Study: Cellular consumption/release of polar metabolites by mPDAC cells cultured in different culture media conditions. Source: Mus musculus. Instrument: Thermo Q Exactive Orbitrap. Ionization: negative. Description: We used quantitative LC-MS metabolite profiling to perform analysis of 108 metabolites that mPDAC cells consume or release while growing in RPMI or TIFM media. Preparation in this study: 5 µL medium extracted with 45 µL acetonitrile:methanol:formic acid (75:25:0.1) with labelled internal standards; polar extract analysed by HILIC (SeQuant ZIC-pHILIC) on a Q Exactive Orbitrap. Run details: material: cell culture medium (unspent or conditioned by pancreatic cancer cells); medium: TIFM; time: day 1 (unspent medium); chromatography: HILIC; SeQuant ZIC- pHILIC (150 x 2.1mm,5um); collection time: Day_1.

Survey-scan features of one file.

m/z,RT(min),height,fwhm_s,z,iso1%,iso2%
119.313,9.26,4.1e4,27,-,-,-
115.946,9.26,3.0e4,13,-,-,-
217.021,9.28,1.3e5,15,-,-,-
118.042,9.28,6.3e4,8,-,-,-
401.119,9.28,4.7e4,19,-,-,-
224.230,9.28,3.5e4,5,-,-,-
104.413,9.28,3.0e4,25,-,-,-
74.224,9.28,2.6e4,13,-,-,-
87.592,9.28,2.1e4,7,-,-,-
395.100,9.30,2.0e5,12,-,-,-
255.824,9.30,8.1e4,5,-,-,-
214.987,9.30,5.5e4,6,-,-,-
221.066,9.30,4.6e4,8,-,-,-
299.033,9.30,3.6e4,9,-,-,-
257.821,9.32,6.3e4,8,-,-,-
116.973,9.32,5.3e4,8,-,-,-
74.025,9.34,2.1e5,11,-,-,-
212.023,9.34,7.5e4,8,-,-,-
176.011,9.34,4.7e4,7,-,-,-
823.961,9.34,3.6e4,13,-,-,-
137.037,9.34,3.6e4,26,-,-,-
94.204,9.34,2.4e4,6,-,-,-
182.086,9.36,1.1e5,15,-,-,-
423.921,9.36,6.9e4,6,-,-,-
397.096,9.36,6.0e4,15,-,-,-
184.063,9.36,5.3e4,12,-,-,-
115.005,9.36,5.2e4,15,-,-,-
215.079,9.36,4.3e4,11,-,-,-
215.117,9.36,3.1e4,6,-,-,-
245.160,9.36,2.7e4,12,-,-,-
91.030,9.36,2.4e4,18,-,-,-
114.021,9.36,2.2e4,11,-,-,-
81.046,9.36,2.0e4,19,-,-,-
100.005,9.36,2.0e4,11,-,-,-
176.046,9.38,4.2e4,6,-,-,-
119.049,9.38,3.3e4,11,-,-,-
469.736,9.38,3.2e4,15,-,-,-
173.091,9.38,3.2e4,45,-,-,-
98.975,9.40,1.1e5,6,-,-,-
190.041,9.40,8.9e4,9,-,-,-
309.134,9.40,6.4e4,8,-,-,-
192.038,9.40,3.9e4,22,-,-,-
328.030,9.40,3.8e4,7,-,-,-
214.997,9.40,3.4e4,15,-,-,-
157.052,9.40,2.8e4,18,-,-,-
112.987,9.40,2.6e4,11,-,-,-
115.965,9.40,2.4e4,11,-,-,-
242.069,9.42,1.0e5,14,-,-,-
284.065,9.42,7.7e4,29,-,-,-
188.022,9.42,7.7e4,19,-,-,-
159.080,9.42,6.2e4,16,-,-,-
214.076,9.42,4.8e4,12,-,-,-
115.981,9.42,3.9e4,16,-,-,-
111.021,9.42,3.6e4,15,-,-,-
315.154,9.42,3.2e4,6,-,-,-
213.066,9.42,2.3e4,6,-,-,-
85.204,9.42,2.2e4,11,-,-,-
74.025,9.44,1.5e5,11,-,-,-
292.075,9.44,1.3e5,13,-,-,-
302.130,9.44,7.6e4,12,-,-,-
155.060,9.44,5.7e4,12,-,-,-
242.082,9.44,5.1e4,14,-,-,-
182.076,9.44,4.0e4,12,-,-,-
114.057,9.44,4.0e4,20,-,-,-
167.059,9.44,2.9e4,9,-,-,-
98.835,9.44,2.4e4,9,-,-,-
217.040,9.46,1.7e5,4,-,-,-
304.137,9.46,1.1e5,13,-,-,-
159.473,9.46,8.2e4,42,-,-,-
294.072,9.46,6.5e4,14,-,-,-
436.164,9.46,5.7e4,20,-,-,-
423.962,9.46,5.1e4,8,-,-,-
90.019,9.46,4.5e4,22,-,-,-
306.103,9.46,4.1e4,13,-,-,-
174.018,9.46,3.4e4,9,-,-,-
98.820,9.46,3.3e4,8,-,-,-
340.624,9.46,2.9e4,8,-,-,-
74.531,9.46,2.5e4,12,-,-,-
197.024,9.48,1.4e5,14,-,-,-
282.094,9.48,4.1e4,11,-,-,-
91.041,9.48,3.4e4,14,-,-,-
137.992,9.48,3.3e4,24,-,-,-
360.072,9.48,3.3e4,5,-,-,-
99.418,9.48,2.4e4,11,-,-,-
134.037,9.50,8.3e4,12,-,-,-
168.037,9.50,8.1e4,13,-,-,-
130.068,9.50,8.0e4,7,-,-,-
297.111,9.50,6.8e4,14,-,-,-
226.050,9.50,5.8e4,14,-,-,-
130.076,9.50,3.0e4,11,-,-,-
85.217,9.50,2.0e4,7,-,-,-
387.168,9.52,1.7e5,12,-,-,-
131.060,9.52,1.6e5,13,-,-,-
256.098,9.52,1.1e5,13,-,-,-
326.126,9.52,8.4e4,12,-,-,-
230.021,9.52,5.6e4,11,-,-,-
379.149,9.52,4.9e4,24,-,-,-
334.990,9.52,4.2e4,7,-,-,-
116.036,9.52,3.7e4,19,-,-,-
780.381,9.52,3.5e4,12,-,-,-
241.074,9.52,3.2e4,12,-,-,-
346.168,9.52,2.9e4,8,-,-,-
78.960,9.52,2.6e4,12,-,-,-
187.063,9.52,2.3e4,24,-,-,-
261.134,9.54,2.5e5,11,-,-,-
152.045,9.54,1.9e5,16,-,-,-
166.040,9.54,1.7e5,12,-,-,-
369.113,9.54,1.3e5,21,-,-,-
572.269,9.54,4.9e4,12,-,-,-
649.310,9.54,4.7e4,12,-,-,-
189.079,9.54,3.8e4,19,-,-,-
73.030,9.54,3.6e4,60,-,-,-
256.238,9.54,3.5e4,24,-,-,-
135.046,9.54,2.9e4,48,-,-,-
171.068,9.54,2.6e4,31,-,-,-
523.274,9.54,2.5e4,8,-,-,-
237.872,9.54,2.4e4,26,-,-,-
74.227,9.54,2.4e4,9,-,-,-
372.133,9.56,1.7e5,22,-,-,-
139.986,9.56,5.9e4,19,-,-,-
545.256,9.56,5.5e4,9,-,-,-
214.046,9.56,5.0e4,15,-,-,-
89.038,9.56,4.6e4,8,-,-,-
94.972,9.56,3.8e4,25,-,-,-
698.306,9.56,3.1e4,12,-,-,-
156.068,9.56,2.9e4,19,-,-,-
541.277,9.56,2.4e4,24,-,-,-
149.316,9.56,2.3e4,9,-,-,-
93.010,9.56,2.1e4,6,-,-,-
119.946,9.56,2.0e4,16,-,-,-
130.058,9.58,1.5e5,12,-,-,-
392.205,9.58,1.3e5,12,-,-,-
268.098,9.58,1.1e5,12,-,-,-
276.104,9.58,1.0e5,13,-,-,-
135.032,9.58,7.6e4,45,-,-,-
637.870,9.58,7.0e4,15,-,-,-
703.341,9.58,3.0e4,6,-,-,-
566.581,9.58,2.3e4,19,-,-,-
125.904,9.58,2.3e4,14,-,-,-
541.268,9.58,2.3e4,15,-,-,-
179.925,9.58,2.2e4,8,-,-,-
201.636,9.58,2.1e4,9,-,-,-
74.994,9.58,2.0e4,14,-,-,-
654.345,9.60,6.3e4,11,-,-,-
125.002,9.60,6.1e4,14,-,-,-
785.418,9.60,4.4e4,11,-,-,-
165.042,9.60,4.2e4,7,-,-,-
341.152,9.60,4.1e4,18,-,-,-
94.992,9.60,3.6e4,18,-,-,-
284.034,9.60,3.0e4,12,-,-,-
358.109,9.60,2.8e4,8,-,-,-
104.004,9.60,2.7e4,24,-,-,-
98.821,9.60,2.5e4,18,-,-,-
85.201,9.60,2.2e4,25,-,-,-
74.216,9.60,2.0e4,6,-,-,-
316.148,9.61,1.5e5,15,-,-,-
141.992,9.61,1.1e5,16,-,-,-
224.067,9.61,4.5e4,9,-,-,-
385.119,9.61,4.3e4,11,-,-,-
159.413,9.61,3.9e4,36,-,-,-
668.119,9.61,3.2e4,12,-,-,-
344.130,9.61,2.9e4,18,-,-,-
567.237,9.61,2.8e4,9,-,-,-
115.988,9.61,2.5e4,15,-,-,-
224.230,9.61,2.3e4,8,-,-,-
103.898,9.61,2.0e4,7,-,-,-
463.097,9.63,1.9e5,15,-,-,-
130.069,9.63,8.1e4,11,-,-,-
75.009,9.63,6.9e4,7,-,-,-
212.067,9.63,6.1e4,19,-,-,-
195.081,9.63,5.7e4,13,-,-,-
88.045,9.63,3.6e4,8,-,-,-
97.030,9.63,3.2e4,24,-,-,-
304.030,9.63,2.9e4,13,-,-,-
218.042,9.63,2.5e4,7,-,-,-
305.098,9.63,2.2e4,7,-,-,-
123.049,9.65,1.8e5,27,-,-,-
268.106,9.65,1.5e5,11,-,-,-
125.025,9.65,9.9e4,24,-,-,-
215.006,9.65,8.2e4,13,-,-,-
90.028,9.65,8.2e4,24,-,-,-
102.029,9.65,6.9e4,25,-,-,-
215.020,9.65,6.3e4,9,-,-,-
88.033,9.65,5.5e4,13,-,-,-
462.100,9.65,5.4e4,16,-,-,-
469.117,9.65,5.0e4,9,-,-,-
225.063,9.65,4.6e4,26,-,-,-
257.035,9.65,4.4e4,12,-,-,-
179.049,9.65,4.3e4,9,-,-,-
205.875,9.65,3.2e4,12,-,-,-
294.399,9.65,2.9e4,6,-,-,-
99.046,9.65,2.3e4,16,-,-,-
99.009,9.65,2.1e4,11,-,-,-
74.024,9.67,9.3e4,16,-,-,-
360.014,9.67,6.9e4,11,-,-,-
332.110,9.67,6.4e4,8,-,-,-
184.075,9.67,5.0e4,15,-,-,-
362.011,9.67,4.4e4,11,-,-,-
142.997,9.67,3.6e4,19,-,-,-
272.088,9.67,3.4e4,6,-,-,-
469.738,9.67,3.1e4,12,-,-,-
397.096,9.67,2.9e4,6,-,-,-
350.358,9.67,2.8e4,6,-,-,-
74.224,9.67,2.4e4,9,-,-,-
85.206,9.67,2.4e4,15,-,-,-
90.447,9.67,2.0e4,6,-,-,-
365.143,9.69,2.5e5,14,-,-,-
85.030,9.69,1.9e5,27,-,-,-
87.009,9.69,1.5e5,27,-,-,-
222.064,9.69,1.4e5,19,-,-,-
553.192,9.69,1.3e5,14,-,-,-
282.036,9.69,1.3e5,11,-,-,-
194.047,9.69,1.2e5,13,-,-,-
149.056,9.69,1.2e5,25,-,-,-
170.998,9.69,9.7e4,20,-,-,-
546.176,9.69,9.5e4,13,-,-,-
201.040,9.69,7.8e4,11,-,-,-
445.086,9.69,7.2e4,12,-,-,-
417.191,9.69,6.9e4,18,-,-,-
239.025,9.69,6.8e4,19,-,-,-
264.075,9.69,6.6e4,20,-,-,-
244.966,9.69,4.7e4,33,-,-,-
552.195,9.69,3.8e4,6,-,-,-
367.031,9.69,3.7e4,7,-,-,-
91.030,9.69,3.2e4,8,-,-,-
299.101,9.69,2.4e4,8,-,-,-
118.042,9.71,2.7e5,28,-,-,-
105.039,9.71,1.9e5,27,-,-,-
215.026,9.71,1.7e5,5,-,-,-
136.053,9.71,7.2e4,25,-,-,-
204.058,9.71,7.1e4,31,-,-,-
116.929,9.71,6.7e4,11,-,-,-
83.015,9.71,4.9e4,22,-,-,-
153.018,9.71,4.9e4,8,-,-,-
166.064,9.71,4.1e4,11,-,-,-
526.122,9.71,3.5e4,5,-,-,-
159.530,9.71,3.5e4,24,-,-,-
438.988,9.71,3.4e4,11,-,-,-
876.380,9.71,3.2e4,5,-,-,-
484.932,9.71,2.2e4,11,-,-,-
288.078,9.73,1.3e5,9,-,-,-
141.018,9.73,1.2e5,6,-,-,-
356.092,9.73,1.1e5,9,-,-,-
248.074,9.73,1.1e5,22,-,-,-
277.061,9.73,4.8e4,7,-,-,-
340.998,9.73,4.7e4,15,-,-,-
381.105,9.73,4.4e4,5,-,-,-
122.026,9.73,2.9e4,15,-,-,-
74.222,9.73,2.3e4,12,-,-,-
469.732,9.75,3.1e4,25,-,-,-
232.615,9.75,2.6e4,33,-,-,-
331.148,9.77,2.6e5,9,-,-,-
292.061,9.77,1.5e5,7,-,-,-
382.051,9.77,7.4e4,8,-,-,-
115.004,9.77,4.9e4,9,-,-,-
105.003,9.77,3.8e4,33,-,-,-
492.123,9.77,3.4e4,7,-,-,-
104.004,9.77,3.1e4,13,-,-,-
79.958,9.79,2.6e5,6,-,-,-
145.056,9.79,1.2e5,11,-,-,-
319.030,9.79,9.3e4,13,-,-,-
172.062,9.79,4.0e4,8,-,-,-
145.045,9.79,3.7e4,13,-,-,-
149.316,9.79,2.5e4,19,-,-,-
87.592,9.79,2.3e4,14,-,-,-
201.636,9.79,2.2e4,7,-,-,-
177.042,9.79,2.2e4,8,-,-,-
286.063,9.81,6.1e4,14,-,-,-
336.165,9.81,6.1e4,11,-,-,-
291.133,9.81,5.6e4,8,-,-,-
228.053,9.81,3.3e4,8,-,-,-
146.693,9.81,2.6e4,33,-,-,-
93.007,9.81,2.3e4,12,-,-,-
295.065,9.81,2.3e4,9,-,-,-
340.984,9.81,2.2e4,9,-,-,-
74.210,9.81,2.1e4,12,-,-,-
124.002,9.83,1.6e5,18,-,-,-
167.045,9.83,1.1e5,9,-,-,-
313.096,9.83,4.8e4,22,-,-,-
109.041,9.83,4.5e4,9,-,-,-
662.390,9.83,4.1e4,36,-,-,-
296.150,9.83,2.0e4,5,-,-,-
108.013,9.85,1.4e5,9,-,-,-
115.004,9.85,1.0e5,7,-,-,-
178.074,9.85,9.6e4,18,-,-,-
275.095,9.85,9.1e4,14,-,-,-
124.000,9.85,7.4e4,18,-,-,-
152.084,9.85,3.9e4,11,-,-,-
107.226,9.85,3.8e4,5,-,-,-
151.077,9.85,3.8e4,13,-,-,-
229.046,9.85,3.7e4,9,-,-,-
199.002,9.85,2.9e4,15,-,-,-
127.898,9.85,2.7e4,31,-,-,-
74.844,9.85,2.2e4,22,-,-,-
149.076,9.87,1.7e5,13,-,-,-
124.019,9.87,1.1e5,14,-,-,-
135.060,9.87,1.1e5,5,-,-,-
273.082,9.87,9.0e4,8,-,-,-
123.993,9.87,7.0e4,21,-,-,-
119.018,9.87,5.8e4,13,-,-,-
334.986,9.87,5.3e4,9,-,-,-
121.030,9.87,4.7e4,24,-,-,-
504.054,9.87,4.4e4,12,-,-,-
646.054,9.87,4.3e4,14,-,-,-
165.602,9.87,3.5e4,21,-,-,-
256.238,9.87,3.0e4,27,-,-,-
98.809,9.87,2.5e4,6,-,-,-
167.017,9.87,2.5e4,11,-,-,-
94.328,9.87,2.3e4,7,-,-,-
99.419,9.87,2.2e4,29,-,-,-
119.946,9.87,2.1e4,21,-,-,-
683.181,9.89,1.5e5,15,-,-,-
132.069,9.89,1.3e5,14,-,-,-
145.069,9.89,1.2e5,14,-,-,-
146.060,9.89,1.1e5,14,-,-,-
145.068,9.89,8.4e4,11,-,-,-
201.073,9.89,6.0e4,9,-,-,-
649.058,9.89,4.4e4,18,-,-,-
408.048,9.89,3.5e4,15,-,-,-
399.025,9.89,3.4e4,22,-,-,-
128.055,9.89,3.3e4,7,-,-,-
81.046,9.89,3.2e4,15,-,-,-
436.946,9.89,3.0e4,6,-,-,-
195.053,9.89,2.8e4,9,-,-,-
115.603,9.89,2.8e4,21,-,-,-
278.099,9.89,2.7e4,12,-,-,-
227.528,9.89,2.6e4,24,-,-,-
256.745,9.89,2.6e4,14,-,-,-
152.924,9.89,2.3e4,31,-,-,-
74.218,9.89,2.2e4,5,-,-,-
125.008,9.91,2.5e5,16,-,-,-
127.062,9.91,1.3e5,18,-,-,-
125.005,9.91,1.1e5,13,-,-,-
129.016,9.91,9.7e4,15,-,-,-
752.093,9.91,9.3e4,12,-,-,-
127.007,9.91,8.2e4,11,-,-,-
624.072,9.91,7.3e4,12,-,-,-
521.037,9.91,6.6e4,18,-,-,-
524.040,9.91,5.2e4,20,-,-,-
396.022,9.91,4.8e4,9,-,-,-
91.041,9.91,4.4e4,33,-,-,-
555.109,9.91,4.2e4,11,-,-,-
138.021,9.91,4.0e4,8,-,-,-
256.743,9.91,3.0e4,25,-,-,-
104.414,9.91,2.8e4,12,-,-,-
89.044,9.91,2.6e4,11,-,-,-
104.004,9.91,2.3e4,7,-,-,-
77.970,9.91,2.3e4,15,-,-,-
73.602,9.91,2.3e4,31,-,-,-
499.055,9.93,1.3e5,15,-,-,-
627.076,9.93,8.6e4,12,-,-,-
159.470,9.93,7.7e4,24,-,-,-
167.005,9.93,6.8e4,5,-,-,-
192.020,9.93,6.2e4,12,-,-,-
630.079,9.93,5.7e4,12,-,-,-
334.965,9.93,5.1e4,8,-,-,-
374.040,9.93,4.8e4,9,-,-,-
126.999,9.93,3.6e4,12,-,-,-
121.110,9.93,3.3e4,14,-,-,-
771.072,9.93,3.2e4,12,-,-,-
245.160,9.93,2.8e4,27,-,-,-
128.009,9.93,2.5e4,14,-,-,-
130.846,9.93,2.3e4,15,-,-,-
255.031,9.95,1.1e5,12,-,-,-
124.016,9.95,7.1e4,20,-,-,-
254.024,9.95,7.0e4,13,-,-,-
749.090,9.95,5.3e4,9,-,-,-
188.106,9.95,5.3e4,13,-,-,-
753.669,9.95,5.2e4,29,-,-,-
865.179,9.95,4.1e4,8,-,-,-
94.990,9.95,4.1e4,32,-,-,-
874.104,9.95,3.0e4,8,-,-,-
501.051,9.95,2.9e4,6,-,-,-
273.002,9.95,2.9e4,7,-,-,-
74.025,9.95,2.5e4,13,-,-,-
324.154,9.95,2.5e4,22,-,-,-
124.014,9.97,1.8e5,14,-,-,-
502.059,9.97,1.3e5,15,-,-,-
128.011,9.97,1.3e5,15,-,-,-
207.992,9.97,6.6e4,24,-,-,-
880.111,9.97,3.0e4,12,-,-,-
108.137,9.97,2.7e4,49,-,-,-
115.982,9.97,2.5e4,14,-,-,-
754.091,9.97,2.2e4,7,-,-,-
126.009,9.99,1.5e5,12,-,-,-
113.037,9.99,1.1e5,18,-,-,-
423.931,9.99,5.1e4,8,-,-,-
104.055,9.99,4.3e4,30,-,-,-
553.714,9.99,3.5e4,6,-,-,-
144.031,9.99,3.3e4,28,-,-,-
166.027,9.99,2.8e4,13,-,-,-
115.988,9.99,2.4e4,12,-,-,-
866.864,9.99,2.0e4,7,-,-,-
164.001,10.01,1.5e5,21,-,-,-
311.112,10.01,5.9e4,20,-,-,-
505.063,10.01,5.7e4,8,-,-,-
111.948,10.01,5.2e4,12,-,-,-
774.075,10.01,5.1e4,12,-,-,-
256.063,10.01,4.0e4,14,-,-,-
91.031,10.01,3.3e4,30,-,-,-
